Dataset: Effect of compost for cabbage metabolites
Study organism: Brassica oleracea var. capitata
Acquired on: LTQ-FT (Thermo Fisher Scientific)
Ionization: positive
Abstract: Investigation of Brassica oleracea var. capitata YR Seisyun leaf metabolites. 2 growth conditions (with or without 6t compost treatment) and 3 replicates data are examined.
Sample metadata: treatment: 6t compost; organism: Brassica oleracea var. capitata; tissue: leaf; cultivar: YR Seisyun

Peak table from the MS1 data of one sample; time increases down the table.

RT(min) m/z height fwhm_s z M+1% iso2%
17.88 294.264 1.3e4 22 - - -
17.88 198.185 1.2e4 15 - - -
17.88 199.029 9.3e3 25 - - -
17.88 834.908 8.3e3 18 - - -
17.91 812.418 1.2e4 73 - - -
17.91 531.170 1.1e4 10 - - -
17.94 540.612 4.3e4 33 - - -
17.94 1146.752 3.0e4 35 - - -
17.94 1148.758 8.1e3 27 - - -
17.98 239.212 8.4e3 29 - - -
18.01 469.353 4.6e4 65 - - -
18.01 223.524 8.9e3 18 - - -
18.01 304.636 7.9e3 17 - - -
18.04 1147.756 2.2e4 39 - - -
18.04 294.264 1.2e4 28 - - -
18.04 610.296 9.7e3 18 - - -
18.04 834.406 8.3e3 9 - - -
18.04 1101.735 7.8e3 33 - - -
18.04 810.452 7.1e3 63 - - -
18.09 540.946 3.1e4 57 - - -
18.09 811.401 2.5e4 48 - - -
18.09 143.118 7.0e3 52 - - -
18.12 249.206 1.9e4 22 - - -
18.16 406.163 1.7e4 8 - - -
18.22 386.047 3.7e4 11 - - -
18.22 188.016 1.7e4 108 - - -
18.22 540.594 7.1e3 41 - - -
18.25 378.039 3.9e4 67 - - -
18.28 356.133 2.8e4 8 - - -
18.28 198.185 1.1e4 16 - - -
18.33 339.100 4.6e4 13 1 23 -
18.33 224.185 1.6e4 14 - - -
18.33 298.074 1.3e4 8 - - -
18.33 199.029 1.2e4 44 - - -
18.33 117.590 7.6e3 8 - - -
18.36 339.111 2.4e4 10 - - -
18.36 249.206 1.6e4 15 - - -
18.36 947.382 1.5e4 12 - - -
18.39 1495.780 1.3e4 20 - - -
18.39 355.094 1.2e4 16 - - -
18.41 188.019 1.7e4 107 - - -
18.41 380.038 1.3e4 42 - - -
18.41 266.228 7.5e3 56 - - -
18.44 382.029 2.0e4 58 - - -
18.44 195.088 1.2e4 34 - - -
18.44 607.264 1.1e4 62 - - -
18.44 493.117 9.8e3 18 - - -
18.44 318.144 7.5e3 14 - - -
18.47 540.612 4.5e4 27 - - -
18.47 527.126 1.8e4 8 - - -
18.47 294.263 1.2e4 24 - - -
18.50 406.164 4.5e4 11 - - -
18.50 381.035 2.4e4 15 - - -
18.50 249.206 1.7e4 8 - - -
18.50 613.211 9.2e3 13 - - -
18.54 469.353 4.0e4 16 - - -
18.54 198.185 1.1e4 17 - - -
18.58 700.268 2.5e4 8 - - -
18.58 387.128 2.2e4 13 - - -
18.58 189.018 1.1e4 83 - - -
18.61 406.164 2.8e4 6 - - -
18.61 1120.650 7.9e3 33 - - -
18.64 189.019 7.8e3 20 - - -
18.68 381.035 2.5e4 13 - - -
18.68 304.636 8.7e3 44 - - -
18.71 991.203 4.1e4 9 - - -
18.71 1087.352 3.8e4 16 1 56 -
18.71 199.558 1.3e4 9 - - -
18.79 540.946 3.3e4 62 - - -
18.79 249.206 1.7e4 35 - - -
18.79 117.590 8.3e3 51 - - -
18.84 1146.752 2.9e4 48 - - -
18.84 391.283 7.3e3 9 - - -
18.87 142.097 9.1e3 37 - - -
18.91 369.114 1.6e4 10 - - -
18.91 267.236 8.2e3 18 - - -
18.94 224.185 1.6e4 22 - - -
18.94 369.109 1.5e4 10 - - -
18.94 457.113 1.2e4 8 - - -
18.97 391.284 1.2e4 98 - - -
18.97 834.407 1.1e4 21 - - -
18.97 387.118 9.8e3 8 - - -
19.00 487.192 3.6e4 9 - - -
19.00 470.165 3.3e4 11 - - -
19.00 382.029 1.8e4 13 - - -
19.00 189.016 1.2e4 15 - - -
19.00 294.264 1.1e4 15 - - -
19.05 328.085 2.5e4 13 - - -
19.05 309.997 1.1e4 29 - - -
19.09 358.095 2.6e4 9 - - -
19.09 612.290 8.9e3 23 - - -
19.09 304.645 8.0e3 44 - - -
19.19 381.035 2.9e4 15 - - -
19.19 223.527 7.7e3 36 - - -
19.19 609.233 7.6e3 26 - - -
19.22 432.280 3.7e4 9 - - -
19.27 224.185 1.7e4 11 - - -
19.27 819.415 1.3e4 13 - - -
19.30 225.075 4.2e4 6 - - -
19.30 308.000 9.3e3 25 - - -
